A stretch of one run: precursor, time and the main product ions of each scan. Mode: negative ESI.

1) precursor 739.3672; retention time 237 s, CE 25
#peak_mz	Relative intensity [%]
76.0873	8
115.9197	100
144.8817	8
158.9746	71
177.9346	11
303.9650	7

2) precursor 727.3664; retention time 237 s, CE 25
#peak_mz	Relative intensity [%]
115.9200	100
117.0546	19
158.9747	87
301.2155	42
572.5201	21

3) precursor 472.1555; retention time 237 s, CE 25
#peak_mz	Relative intensity [%]
76.0720	80
99.9248	89
168.7947	77
248.2209	100

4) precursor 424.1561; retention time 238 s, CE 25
#peak_mz	Relative intensity [%]
99.9246	88
100.9326	8
115.9198	94
116.9273	19
118.8994	10
143.1097	10
144.9226	32
226.9259	22
263.1582	8
271.1870	7
298.1315	9
301.2357	13
366.8750	8
379.1578	100

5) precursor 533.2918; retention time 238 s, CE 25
#peak_mz	Relative intensity [%]
96.9592	2
301.2277	2
465.3039	100
465.3817	2
533.2938	8

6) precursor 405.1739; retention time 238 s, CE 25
#peak_mz	Relative intensity [%]
99.9246	47
100.9253	2
100.9325	5
115.9197	29
116.9275	27
139.8846	1
231.1481	2
234.0000	2
242.9951	2
252.0094	4
260.3267	2
301.2281	4
387.1627	9
401.1421	6
405.1738	100

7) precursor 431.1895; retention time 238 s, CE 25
#peak_mz	Relative intensity [%]
96.9512	3
99.9246	58
115.9198	22
116.9275	32
128.8763	3
144.8986	4
174.2233	3
206.7561	3
227.9267	3
227.9494	5
281.0488	7
293.8105	3
294.0551	5
301.2387	5
302.0575	3
413.1797	4
427.1568	11
431.1894	100

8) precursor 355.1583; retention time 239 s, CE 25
#peak_mz	Relative intensity [%]
99.9247	5
110.9410	4
115.9195	5
116.9273	20
355.1579	100

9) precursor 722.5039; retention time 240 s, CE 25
#peak_mz	Relative intensity [%]
192.1566	2
225.9250	2
227.7458	4
265.1213	2
267.9330	2
301.2251	3
336.7437	2
340.1244	2
449.0691	2
722.5034	100

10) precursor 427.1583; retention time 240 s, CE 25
#peak_mz	Relative intensity [%]
99.9246	95
102.0205	18
115.9198	100
116.9272	32
320.1394	14
335.9575	16
409.1513	14
427.1616	77

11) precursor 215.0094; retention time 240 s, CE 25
#peak_mz	Relative intensity [%]
215.0092	100
215.0585	1
215.1275	1

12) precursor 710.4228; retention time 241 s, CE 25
#peak_mz	Relative intensity [%]
99.9247	18
115.9196	14
116.9275	22
177.8858	7
230.0847	10
379.1580	100
405.1749	18
431.1900	71
597.4471	7

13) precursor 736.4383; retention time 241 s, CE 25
#peak_mz	Relative intensity [%]
99.9247	45
115.9197	34
116.9275	31
228.9156	13
301.2122	14
384.0548	12
405.1721	100
431.1889	84
493.5034	11
545.2871	12

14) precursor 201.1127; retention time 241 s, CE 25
#peak_mz	Relative intensity [%]
90.0533	4
95.9778	4
97.0283	8
99.9250	9
139.0753	6
139.1120	26
142.8595	4
157.0853	13
173.0218	5
183.1020	12
201.1124	100

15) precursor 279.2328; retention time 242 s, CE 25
#peak_mz	Relative intensity [%]
279.1614	1
279.2327	100

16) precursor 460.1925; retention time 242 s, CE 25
#peak_mz	Relative intensity [%]
99.9248	100
115.9196	50
172.8416	47
204.0582	44
301.2332	83
412.1733	70
414.1866	56
430.1843	87
460.1888	90

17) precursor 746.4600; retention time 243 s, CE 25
#peak_mz	Relative intensity [%]
77.9818	10
80.0890	9
99.9248	20
115.9195	16
133.8494	9
196.1139	10
210.1596	10
301.2070	12
301.2397	11
331.2654	13
414.1880	81
428.1656	13
447.1835	37
492.8303	11
746.4600	100

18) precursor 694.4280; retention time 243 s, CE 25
#peak_mz	Relative intensity [%]
99.9248	21
255.2326	14
362.1562	31
364.0382	13
395.1570	25
414.1895	25
648.6208	16
694.4275	100

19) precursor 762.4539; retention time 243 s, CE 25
#peak_mz	Relative intensity [%]
99.9248	19
115.9200	8
116.9274	13
227.0286	2
281.0485	4
294.0545	3
301.2187	2
320.0732	2
413.1816	2
427.1587	8
431.1894	100
445.1691	9

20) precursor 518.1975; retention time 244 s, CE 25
#peak_mz	Relative intensity [%]
98.0663	45
99.9251	81
110.9477	64
115.9194	100
116.9272	67
122.8411	53
143.0630	51
228.0490	58

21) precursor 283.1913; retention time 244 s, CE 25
#peak_mz	Relative intensity [%]
110.9400	11
168.0480	11
228.8235	10
265.1811	22
283.1929	100

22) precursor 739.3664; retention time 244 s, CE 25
#peak_mz	Relative intensity [%]
75.0261	30
115.9201	100
158.9754	83
301.2273	59
308.0805	36

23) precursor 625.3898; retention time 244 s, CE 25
#peak_mz	Relative intensity [%]
110.9334	91
176.1761	79
197.2178	100
215.7886	78
277.1248	92
437.5306	96
447.8551	93

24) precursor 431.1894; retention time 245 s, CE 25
#peak_mz	Relative intensity [%]
99.9247	56
100.9324	3
115.9196	25
116.9275	34
199.9777	1
227.9722	1
254.0253	2
255.0321	2
271.0282	2
280.0406	3
281.0484	7
294.0565	6
302.0616	2
320.0713	3
351.1262	1
387.2004	2
395.1678	2
399.1235	1
413.1798	5
425.1414	1
427.1579	14
431.1894	100

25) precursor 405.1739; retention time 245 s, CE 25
#peak_mz	Relative intensity [%]
99.9248	44
100.9326	4
110.9366	4
115.9196	33
116.9275	28
118.0562	3
144.8951	4
156.9289	4
219.2380	3
228.0210	5
238.1216	4
357.7501	4
378.9062	4
387.1638	7
401.1417	4
405.1738	100

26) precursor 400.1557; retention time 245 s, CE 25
#peak_mz	Relative intensity [%]
99.9247	71
115.9196	69
116.9274	16
144.9224	33
191.9869	7
301.2346	9
332.2674	20
355.1579	100

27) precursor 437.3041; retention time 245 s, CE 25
#peak_mz	Relative intensity [%]
122.8627	33
132.9003	34
152.9946	59
164.9258	61
227.7808	100
301.2150	58

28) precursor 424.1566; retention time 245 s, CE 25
#peak_mz	Relative intensity [%]
96.9962	18
99.9246	100
110.9376	19
115.9195	74
115.9279	17
116.9272	31
118.8989	25
120.0650	17
144.9227	37
230.7781	19
254.8259	17
291.1238	18
301.2301	45
356.1594	34
379.1562	87

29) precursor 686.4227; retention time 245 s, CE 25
#peak_mz	Relative intensity [%]
99.9247	12
115.9196	8
116.9277	14
137.0046	2
281.0492	2
294.0573	2
301.2258	6
355.1077	3
355.1582	100
355.2099	3
387.1999	2
427.1576	5
431.1896	54
445.1689	2
547.1863	2

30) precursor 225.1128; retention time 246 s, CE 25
#peak_mz	Relative intensity [%]
163.8524	15
180.8191	13
181.1232	37
181.1591	17
205.0944	14
207.1011	23
225.1136	100

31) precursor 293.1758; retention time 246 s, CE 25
#peak_mz	Relative intensity [%]
193.1588	6
220.1463	17
221.1541	72
236.1048	100
249.1853	4
293.1776	58

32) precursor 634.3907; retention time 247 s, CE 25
#peak_mz	Relative intensity [%]
76.9715	13
116.9272	19
129.0171	16
171.1013	16
301.2341	38
355.1579	100
379.1560	72

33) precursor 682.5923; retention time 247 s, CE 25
#peak_mz	Relative intensity [%]
139.9626	59
151.1836	56
174.9556	53
228.8280	100
301.2187	70
355.1604	99

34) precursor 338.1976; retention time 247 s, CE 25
#peak_mz	Relative intensity [%]
90.1195	34
99.9250	46
221.1546	100
235.1195	68
301.2020	73
301.2416	66

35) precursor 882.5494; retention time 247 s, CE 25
#peak_mz	Relative intensity [%]
144.8961	28
255.2352	28
301.2243	33
359.2201	27
822.5280	100
852.5274	25

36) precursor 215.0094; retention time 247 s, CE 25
#peak_mz	Relative intensity [%]
214.9609	1
215.0092	100
215.0480	1
215.0585	1
215.1275	1

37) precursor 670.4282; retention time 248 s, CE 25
#peak_mz	Relative intensity [%]
99.9247	10
169.1767	2
174.9557	3
228.2089	4
255.2334	3
301.2157	3
331.2640	5
338.1555	30
371.1533	18
396.1760	3
414.1873	30
428.1660	5
466.3058	3
670.4271	100

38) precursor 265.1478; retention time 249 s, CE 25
#peak_mz	Relative intensity [%]
96.9590	6
265.1477	100

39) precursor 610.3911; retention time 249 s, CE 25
#peak_mz	Relative intensity [%]
99.9244	2
116.9275	9
355.1581	100

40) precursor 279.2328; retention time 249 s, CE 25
#peak_mz	Relative intensity [%]
243.0617	1
279.2327	100

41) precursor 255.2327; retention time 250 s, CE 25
#peak_mz	Relative intensity [%]
186.9292	1
255.2327	100

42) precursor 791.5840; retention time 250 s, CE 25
#peak_mz	Relative intensity [%]
283.2640	100
284.2672	5
723.5966	27
791.5845	7

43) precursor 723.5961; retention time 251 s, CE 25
#peak_mz	Relative intensity [%]
283.2640	100
284.2675	5

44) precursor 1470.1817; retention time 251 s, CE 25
#peak_mz	Relative intensity [%]
283.2640	100
283.3003	2
284.2675	8
722.5966	2
723.5955	20
1470.1871	9

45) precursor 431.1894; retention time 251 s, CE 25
#peak_mz	Relative intensity [%]
99.9249	3
110.9450	2
162.8928	9
168.0574	2
227.7825	5
401.1230	100

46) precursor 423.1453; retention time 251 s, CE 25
#peak_mz	Relative intensity [%]
83.8687	4
110.9427	5
116.9277	6
227.1196	10
227.1413	4
255.2334	5
258.7701	4
301.2134	9
355.1583	100

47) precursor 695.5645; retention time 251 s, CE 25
#peak_mz	Relative intensity [%]
144.8986	2
198.1594	2
255.2331	17
283.2640	100
284.2683	6
301.2361	5
573.9536	2
591.9984	3
611.9905	2
649.6288	7
695.5654	17

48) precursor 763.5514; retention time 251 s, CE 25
#peak_mz	Relative intensity [%]
105.8747	3
190.0813	4
251.2009	5
255.2340	22
283.2644	100
283.3005	4
284.2663	5
442.8163	4
599.9533	4
695.5616	48

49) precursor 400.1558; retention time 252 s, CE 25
#peak_mz	Relative intensity [%]
99.9247	60
100.9324	7
115.9197	59
116.9274	15
144.9225	28
161.8931	2
301.2095	2
332.2679	4
355.1069	3
355.1579	100
355.2096	2
356.1763	3

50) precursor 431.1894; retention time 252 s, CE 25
#peak_mz	Relative intensity [%]
99.9247	28
115.9198	13
116.9276	14
158.9780	8
160.8913	7
226.7546	10
226.9659	6
301.2179	4
399.1234	100
413.1819	3
427.1570	6
431.1900	55

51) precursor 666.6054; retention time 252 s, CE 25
#peak_mz	Relative intensity [%]
174.9559	69
234.7295	21
242.9436	100
254.7778	19
255.2338	47
301.2068	41
301.2415	28
310.9314	28
596.4121	46
620.6021	77

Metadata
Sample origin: Mus musculus
MS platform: Thermo Q Exactive Plus Orbitrap
Treatment: 24 h fasting, no NAC
Material: liver
Method: negative mode, reversed phase C18
Genotype: wild type
This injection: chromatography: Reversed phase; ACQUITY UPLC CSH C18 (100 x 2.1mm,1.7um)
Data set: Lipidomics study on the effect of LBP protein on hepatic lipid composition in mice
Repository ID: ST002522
